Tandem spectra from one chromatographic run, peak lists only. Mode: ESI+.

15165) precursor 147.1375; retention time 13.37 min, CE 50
84.0807 ... 100%; 130.0861 ... 19%

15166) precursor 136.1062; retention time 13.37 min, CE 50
59.0595 ... 3%; 89.0974 ... 100%; 136.1062 ... 22%

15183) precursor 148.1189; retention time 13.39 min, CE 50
84.0807 ... 29%; 85.0839 ... 100%; 131.0897 ... 22%

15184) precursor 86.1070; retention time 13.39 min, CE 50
41.0385 ... 32%; 69.0698 ... 100%

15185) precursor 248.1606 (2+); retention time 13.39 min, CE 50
56.0493 ... 11%; 70.0651 ... 54%; 74.0601 ... 31%; 84.0807 ... 100%; 110.0712 ... 10%; 129.1026 ... 25%; 130.0865 ... 23%; 147.1131 ... 20%; 156.0771 ... 10%; 156.7974 ... 8%; 222.9946 ... 9%; 228.4183 ... 61%

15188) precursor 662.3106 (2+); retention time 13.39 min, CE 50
147.8479 ... 60%; 187.1055 ... 66%; 206.0257 ... 67%; 228.4047 ... 96%; 228.4300 ... 100%; 255.6352 ... 65%; 454.2298 ... 85%; 726.0648 ... 60%; 1106.5128 ... 76%

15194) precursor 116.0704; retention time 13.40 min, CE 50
70.0650 ... 100%; 116.0705 ... 22%

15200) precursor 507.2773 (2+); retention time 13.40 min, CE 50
106.6892 ... 9%; 112.0868 ... 17%; 115.0868 ... 19%; 143.0821 ... 30%; 143.1179 ... 100%; 156.1631 ... 11%; 171.0770 ... 17%; 175.1087 ... 12%; 197.1044 ... 13%; 228.4044 ... 13%; 282.1581 ... 12%; 305.8950 ... 11%; 413.7102 ... 40%; 422.2284 ... 21%; 507.2780 ... 84%; 517.9227 ... 11%; 686.5204 ... 11%; 713.3672 ... 18%; 759.7839 ... 11%; 826.4236 ... 62%

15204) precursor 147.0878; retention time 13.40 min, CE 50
84.0806 ... 100%; 130.0862 ... 20%

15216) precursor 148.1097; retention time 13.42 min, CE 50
84.0807 ... 32%; 85.0840 ... 100%; 131.0898 ... 22%

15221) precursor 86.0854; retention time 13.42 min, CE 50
41.0385 ... 30%; 44.0494 ... 12%; 69.0698 ... 100%

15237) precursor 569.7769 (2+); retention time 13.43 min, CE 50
119.0847 ... 7%; 121.9377 ... 6%; 127.0865 ... 11%; 127.6431 ... 6%; 150.8765 ... 6%; 155.0814 ... 9%; 228.4075 ... 100%; 228.4388 ... 26%; 304.9800 ... 6%; 372.2243 ... 7%; 383.5790 ... 6%; 883.0391 ... 6%; 913.4262 ... 8%; 961.0871 ... 7%

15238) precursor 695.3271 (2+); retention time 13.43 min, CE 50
145.3255 ... 10%; 161.8829 ... 11%; 171.0773 ... 16%; 172.1065 ... 8%; 228.4176 ... 100%; 261.1618 ... 9%; 390.7016 ... 8%; 423.1618 ... 10%; 582.3022 ... 24%; 695.3263 ... 72%; 950.4614 ... 14%

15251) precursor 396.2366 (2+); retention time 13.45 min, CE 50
84.0807 ... 100%; 120.0805 ... 14%; 193.3377 ... 10%; 228.4032 ... 23%; 228.4324 ... 20%; 231.1509 ... 15%; 255.8730 ... 9%; 258.8745 ... 9%; 287.8561 ... 10%; 355.6148 ... 10%

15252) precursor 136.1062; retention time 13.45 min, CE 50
59.0594 ... 4%; 89.0975 ... 100%; 91.0544 ... 9%; 136.1062 ... 22%

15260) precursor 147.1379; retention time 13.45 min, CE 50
84.0807 ... 100%; 130.0862 ... 19%

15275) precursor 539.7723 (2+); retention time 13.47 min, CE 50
151.7153 ... 15%; 187.1077 ... 17%; 228.4173 ... 100%; 261.5563 ... 15%; 539.7713 ... 35%; 677.3525 ... 19%; 705.3538 ... 16%

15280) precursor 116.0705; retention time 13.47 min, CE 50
70.0650 ... 100%; 116.0705 ... 20%

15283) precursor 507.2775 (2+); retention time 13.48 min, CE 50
112.0870 ... 29%; 115.0866 ... 25%; 143.0818 ... 34%; 143.1179 ... 100%; 169.1093 ... 15%; 171.0759 ... 28%; 228.4003 ... 34%; 228.4319 ... 50%; 413.7137 ... 53%; 414.2145 ... 18%; 422.2261 ... 32%; 422.7326 ... 14%; 507.2763 ... 86%; 713.3706 ... 28%; 826.4126 ... 69%; 827.4240 ... 14%

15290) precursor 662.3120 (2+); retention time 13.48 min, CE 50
139.1915 ... 15%; 143.0819 ... 22%; 171.0759 ... 34%; 187.1076 ... 33%; 191.9970 ... 16%; 228.4098 ... 100%; 342.1995 ... 15%; 366.8599 ... 18%; 393.6078 ... 14%; 454.2341 ... 23%; 1119.8854 ... 16%

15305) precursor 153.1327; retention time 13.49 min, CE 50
59.0596 ... 4%; 89.0974 ... 100%; 107.9924 ... 3%; 136.1064 ... 11%

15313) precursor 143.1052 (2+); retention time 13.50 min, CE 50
52.1078 ... 13%; 55.0542 ... 35%; 56.0272 ... 13%; 57.0701 ... 17%; 65.0603 ... 54%; 70.0651 ... 82%; 73.7750 ... 14%; 75.2220 ... 13%; 78.5607 ... 14%; 78.5652 ... 60%; 84.0808 ... 24%; 92.5631 ... 100%; 98.0600 ... 13%; 106.5610 ... 32%; 112.0871 ... 53%; 125.0720 ... 14%; 134.5923 ... 63%; 155.0817 ... 18%; 214.1295 ... 16%; 228.4171 ... 37%; 272.8995 ... 12%; 286.5122 ... 13%

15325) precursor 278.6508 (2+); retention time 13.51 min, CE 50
70.0651 ... 67%; 81.7240 ... 11%; 84.0810 ... 13%; 88.9978 ... 13%; 116.0709 ... 14%; 120.0817 ... 13%; 125.0716 ... 17%; 153.0661 ... 52%; 158.0925 ... 15%; 175.1187 ... 17%; 195.0771 ... 19%; 228.4172 ... 100%; 251.2618 ... 11%; 278.6503 ... 16%; 283.1497 ... 15%; 354.1874 ... 16%

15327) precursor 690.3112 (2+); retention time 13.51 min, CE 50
143.0815 ... 37%; 171.0762 ... 25%; 190.9450 ... 19%; 228.4096 ... 100%; 742.4422 ... 21%

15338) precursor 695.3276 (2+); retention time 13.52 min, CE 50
171.0778 ... 9%; 175.1201 ... 12%; 212.5909 ... 9%; 228.4176 ... 100%; 272.4184 ... 8%; 582.2961 ... 13%; 695.3282 ... 56%

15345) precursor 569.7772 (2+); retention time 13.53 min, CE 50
137.4084 ... 16%; 171.3645 ... 14%; 228.4075 ... 100%; 228.4391 ... 26%; 614.3372 ... 15%; 624.2369 ... 14%

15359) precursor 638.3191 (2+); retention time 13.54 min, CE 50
141.1018 ... 21%; 143.0824 ... 23%; 157.5965 ... 20%; 166.0862 ... 21%; 200.2428 ... 23%; 228.4270 ... 100%; 969.8378 ... 20%; 1085.0908 ... 19%; 1090.5165 ... 60%

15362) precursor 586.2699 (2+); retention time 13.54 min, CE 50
124.2368 ... 9%; 177.3542 ... 7%; 187.1066 ... 11%; 199.7615 ... 7%; 228.4174 ... 100%; 937.3605 ... 8%

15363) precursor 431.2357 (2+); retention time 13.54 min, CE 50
112.0874 ... 18%; 169.1081 ... 17%; 197.1031 ... 12%; 228.4174 ... 100%; 390.7861 ... 7%; 414.2071 ... 13%; 431.2360 ... 38%

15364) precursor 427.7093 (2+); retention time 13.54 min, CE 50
95.0598 ... 58%; 108.8254 ... 41%; 115.0873 ... 41%; 125.0040 ... 35%; 127.0868 ... 69%; 148.1895 ... 42%; 155.0454 ... 54%; 228.4021 ... 76%; 228.4318 ... 80%; 236.8775 ... 39%; 331.9077 ... 42%; 416.3396 ... 39%; 483.1948 ... 100%; 611.2510 ... 85%; 701.9135 ... 45%

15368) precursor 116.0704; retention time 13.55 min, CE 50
70.0650 ... 100%; 116.0705 ... 22%

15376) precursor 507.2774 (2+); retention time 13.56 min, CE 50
112.0866 ... 50%; 116.8381 ... 32%; 127.0866 ... 31%; 129.1015 ... 30%; 137.7280 ... 33%; 143.1179 ... 100%; 156.7507 ... 32%; 228.4050 ... 49%; 228.4294 ... 48%; 279.0569 ... 32%; 286.6859 ... 33%; 413.7126 ... 56%; 507.2803 ... 92%

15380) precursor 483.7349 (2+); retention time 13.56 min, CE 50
118.7543 ... 20%; 128.4032 ... 19%; 134.8015 ... 21%; 150.3123 ... 18%; 187.1081 ... 23%; 228.4062 ... 100%; 228.4362 ... 35%; 324.5324 ... 19%; 771.4203 ... 28%

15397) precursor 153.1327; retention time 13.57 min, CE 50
69.2969 ... 6%; 71.6645 ... 6%; 84.2070 ... 7%; 86.2238 ... 7%; 89.0974 ... 100%; 109.7510 ... 6%; 136.1063 ... 22%

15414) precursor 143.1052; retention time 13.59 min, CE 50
49.8109 ... 38%; 70.0650 ... 100%; 78.5660 ... 64%; 87.2941 ... 41%; 92.5634 ... 73%

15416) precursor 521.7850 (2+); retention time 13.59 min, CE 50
129.1016 ... 20%; 143.0809 ... 22%; 144.4586 ... 20%; 146.5020 ... 20%; 228.4045 ... 100%; 228.4357 ... 56%; 288.0861 ... 24%; 589.2361 ... 21%; 728.0383 ... 20%; 1000.9572 ... 25%

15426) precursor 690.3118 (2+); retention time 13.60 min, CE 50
143.0815 ... 33%; 155.0817 ... 35%; 162.4215 ... 16%; 171.0767 ... 41%; 183.0116 ... 16%; 187.1079 ... 69%; 228.4171 ... 100%; 259.1159 ... 15%; 357.1791 ... 16%; 454.2279 ... 36%; 547.7664 ... 18%; 598.6541 ... 16%; 628.2650 ... 28%; 728.3273 ... 18%; 756.3315 ... 19%; 926.3906 ... 28%

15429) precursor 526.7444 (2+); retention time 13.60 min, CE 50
110.0712 ... 30%; 189.0881 ... 22%; 223.1562 ... 35%; 228.4180 ... 100%; 259.3254 ... 18%; 286.1396 ... 28%; 766.3487 ... 21%

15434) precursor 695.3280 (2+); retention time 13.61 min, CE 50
228.4171 ... 100%; 491.1796 ... 13%; 695.3279 ... 27%; 1236.5051 ... 12%

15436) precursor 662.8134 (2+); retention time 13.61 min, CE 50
143.0808 ... 35%; 147.8915 ... 31%; 171.0771 ... 39%; 187.1085 ... 75%; 192.6117 ... 31%; 227.0345 ... 37%; 228.3800 ... 100%; 228.3980 ... 62%; 228.4368 ... 67%; 228.4520 ... 71%; 289.0565 ... 41%; 443.8380 ... 38%; 1056.2367 ... 38%

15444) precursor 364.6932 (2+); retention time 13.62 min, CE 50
86.0600 ... 53%; 175.1190 ... 18%; 228.4274 ... 100%; 320.3869 ... 18%; 400.1163 ... 15%; 419.3138 ... 14%; 698.3226 ... 15%

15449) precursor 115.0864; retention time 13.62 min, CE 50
70.0650 ... 100%; 97.0761 ... 4%; 115.0867 ... 12%

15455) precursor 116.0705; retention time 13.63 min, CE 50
70.0650 ... 100%; 116.0705 ... 24%

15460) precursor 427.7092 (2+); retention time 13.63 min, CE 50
95.0604 ... 29%; 95.2409 ... 26%; 101.9609 ... 18%; 115.0863 ... 32%; 127.0864 ... 21%; 129.1027 ... 44%; 130.0860 ... 21%; 155.0450 ... 72%; 167.8877 ... 21%; 172.0722 ... 26%; 183.1811 ... 21%; 228.4013 ... 78%; 228.4333 ... 71%; 244.1677 ... 26%; 340.1709 ... 22%; 359.6455 ... 23%; 411.2108 ... 31%; 483.1967 ... 100%; 554.2270 ... 31%; 611.2556 ... 83%

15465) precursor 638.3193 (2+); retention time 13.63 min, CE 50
228.4175 ... 100%; 1090.5090 ... 20%

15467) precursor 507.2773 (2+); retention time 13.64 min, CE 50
105.9208 ... 12%; 139.1205 ... 12%; 148.4108 ... 12%; 171.0758 ... 13%; 225.3472 ... 14%; 228.4277 ... 100%; 271.9557 ... 11%; 278.3698 ... 12%; 461.1466 ... 16%; 673.2075 ... 16%

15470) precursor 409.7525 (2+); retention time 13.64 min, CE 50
86.0960 ... 33%; 101.0705 ... 27%; 102.0554 ... 36%; 129.1021 ... 100%; 133.7110 ... 21%; 140.0704 ... 27%; 203.1029 ... 47%; 206.4725 ... 26%; 228.3806 ... 35%; 228.3990 ... 39%; 228.4334 ... 43%; 228.4491 ... 47%; 231.0967 ... 35%; 522.9633 ... 30%

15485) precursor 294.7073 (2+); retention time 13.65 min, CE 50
72.0807 ... 91%; 84.0807 ... 74%; 86.0966 ... 35%; 129.1020 ... 57%; 131.7816 ... 7%; 210.4292 ... 8%; 227.5768 ... 9%; 228.4179 ... 100%; 230.1493 ... 10%; 237.1653 ... 9%; 256.3541 ... 9%

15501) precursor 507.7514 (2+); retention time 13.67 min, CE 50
113.9559 ... 19%; 228.4067 ... 100%; 282.2596 ... 21%; 348.6391 ... 18%; 512.5735 ... 22%; 557.2743 ... 43%

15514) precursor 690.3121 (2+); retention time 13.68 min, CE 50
143.0807 ... 15%; 171.0761 ... 17%; 185.3424 ... 16%; 187.1082 ... 27%; 228.4178 ... 100%; 587.9357 ... 16%; 588.2521 ... 18%; 1193.4928 ... 19%

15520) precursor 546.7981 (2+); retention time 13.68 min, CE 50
119.3049 ... 14%; 123.5740 ... 16%; 126.2073 ... 15%; 127.0867 ... 36%; 155.0804 ... 22%; 228.4066 ... 100%; 303.4125 ... 14%; 332.6163 ... 16%; 454.4510 ... 17%; 546.7964 ... 20%; 680.5648 ... 19%

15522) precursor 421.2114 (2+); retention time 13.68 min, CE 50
94.5574 ... 32%; 186.7338 ... 23%; 197.1032 ... 26%; 228.4094 ... 100%; 228.4641 ... 38%; 384.2867 ... 28%

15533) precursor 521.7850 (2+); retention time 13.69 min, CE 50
124.3562 ... 9%; 129.1017 ... 20%; 228.4039 ... 100%; 228.4367 ... 56%; 236.2501 ... 10%; 272.6291 ... 8%; 492.7282 ... 9%; 865.7836 ... 10%

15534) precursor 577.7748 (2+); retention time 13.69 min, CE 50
124.3991 ... 6%; 129.1019 ... 10%; 141.8914 ... 7%; 143.0816 ... 8%; 187.2686 ... 6%; 226.5949 ... 6%; 228.4177 ... 100%; 305.4978 ... 5%; 765.6274 ... 6%

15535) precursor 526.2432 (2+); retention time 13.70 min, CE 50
110.0712 ... 72%; 131.8166 ... 15%; 178.1342 ... 14%; 223.1558 ... 20%; 228.4177 ... 100%; 607.2974 ... 16%; 766.3508 ... 21%

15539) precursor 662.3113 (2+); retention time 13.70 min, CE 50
228.4178 ... 100%; 505.2461 ... 14%; 1112.4604 ... 11%; 1198.6228 ... 12%

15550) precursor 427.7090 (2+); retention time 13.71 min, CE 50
112.0869 ... 14%; 129.1026 ... 10%; 143.5834 ... 8%; 155.0450 ... 19%; 181.5600 ... 8%; 190.3453 ... 10%; 228.4178 ... 100%; 483.1937 ... 27%; 611.2530 ... 14%

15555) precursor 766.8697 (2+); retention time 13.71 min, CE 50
171.0759 ... 14%; 228.4080 ... 100%; 228.4393 ... 21%; 252.1460 ... 12%; 381.1274 ... 12%; 391.4664 ... 14%; 491.2479 ... 11%; 511.9672 ... 14%; 648.1928 ... 11%; 1090.5055 ... 29%; 1426.5911 ... 17%

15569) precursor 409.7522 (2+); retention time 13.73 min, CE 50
86.0961 ... 35%; 129.1023 ... 58%; 140.0709 ... 31%; 203.1022 ... 44%; 228.4016 ... 100%; 228.4338 ... 86%; 523.2023 ... 27%; 593.0191 ... 24%

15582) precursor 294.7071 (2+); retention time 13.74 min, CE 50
66.2079 ... 5%; 72.0806 ... 100%; 74.0599 ... 7%; 84.0807 ... 77%; 86.0963 ... 53%; 118.3392 ... 4%; 129.1020 ... 62%; 130.0863 ... 11%; 153.6219 ... 4%; 185.1651 ... 8%; 228.4278 ... 19%; 275.2073 ... 6%; 376.2560 ... 8%; 489.3412 ... 6%; 504.9211 ... 4%

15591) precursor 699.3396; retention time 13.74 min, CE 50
84.0806 ... 27%; 86.0607 ... 23%; 169.1079 ... 38%; 187.1085 ... 49%; 197.1020 ... 38%; 235.2636 ... 25%; 530.1681 ... 24%; 630.1955 ... 27%; 699.3444 ... 100%

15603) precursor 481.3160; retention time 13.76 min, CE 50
58.0651 ... 33%; 70.4105 ... 14%; 120.5152 ... 11%; 121.6920 ... 14%; 168.0687 ... 45%; 186.2999 ... 14%; 225.1262 ... 100%; 228.4040 ... 15%; 228.4287 ... 29%

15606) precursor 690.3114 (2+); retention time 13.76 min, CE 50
176.6844 ... 16%; 228.4283 ... 100%; 276.6895 ... 18%; 304.3288 ... 18%; 405.9169 ... 17%; 458.4952 ... 19%; 951.8832 ... 25%

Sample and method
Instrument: Thermo Orbitrap Exploris 240
Run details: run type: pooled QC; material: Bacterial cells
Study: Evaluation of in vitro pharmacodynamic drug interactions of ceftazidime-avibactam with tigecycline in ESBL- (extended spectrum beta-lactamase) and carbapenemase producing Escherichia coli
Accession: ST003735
